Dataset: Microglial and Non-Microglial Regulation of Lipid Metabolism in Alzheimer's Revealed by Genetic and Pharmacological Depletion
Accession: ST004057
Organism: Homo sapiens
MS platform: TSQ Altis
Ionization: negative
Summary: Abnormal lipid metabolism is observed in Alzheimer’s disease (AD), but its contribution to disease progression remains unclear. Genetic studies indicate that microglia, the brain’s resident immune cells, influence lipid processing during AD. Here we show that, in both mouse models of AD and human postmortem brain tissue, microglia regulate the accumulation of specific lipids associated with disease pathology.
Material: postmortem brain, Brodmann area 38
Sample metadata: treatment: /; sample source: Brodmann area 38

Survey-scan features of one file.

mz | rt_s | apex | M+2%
671.8 | 16 | 5.1e4 | -
830.0 | 16 | 4.9e4 | -
891.6 | 16 | 4.4e4 | -
932.4 | 16 | 4.3e4 | -
898.4 | 16 | 3.4e4 | -
602.7 | 17 | 1.3e5 | -
643.7 | 17 | 8.2e4 | -
696.8 | 17 | 7.9e4 | -
840.3 | 17 | 6.2e4 | -
726.0 | 17 | 6.1e4 | -
883.4 | 17 | 5.3e4 | -
925.1 | 17 | 5.2e4 | -
615.7 | 17 | 5.1e4 | -
869.6 | 17 | 4.8e4 | -
959.7 | 17 | 3.9e4 | -
854.1 | 17 | 3.6e4 | -
688.5 | 18 | 1.0e5 | -
683.9 | 18 | 7.2e4 | -
786.3 | 18 | 6.9e4 | -
839.8 | 18 | 6.8e4 | -
628.3 | 18 | 6.6e4 | -
783.2 | 18 | 6.2e4 | -
743.9 | 18 | 6.1e4 | -
634.6 | 18 | 5.9e4 | -
915.9 | 18 | 5.9e4 | -
812.1 | 18 | 5.7e4 | -
620.2 | 18 | 5.3e4 | -
757.4 | 18 | 4.7e4 | -
930.5 | 18 | 4.7e4 | -
994.3 | 18 | 4.7e4 | -
894.2 | 18 | 4.6e4 | -
972.7 | 18 | 4.5e4 | -
936.9 | 18 | 4.2e4 | -
993.2 | 18 | 4.1e4 | -
721.3 | 18 | 3.8e4 | -
721.7 | 18 | 9.6e4 | -
630.5 | 18 | 7.7e4 | -
680.2 | 18 | 6.5e4 | -
844.0 | 18 | 6.4e4 | -
984.2 | 18 | 5.8e4 | -
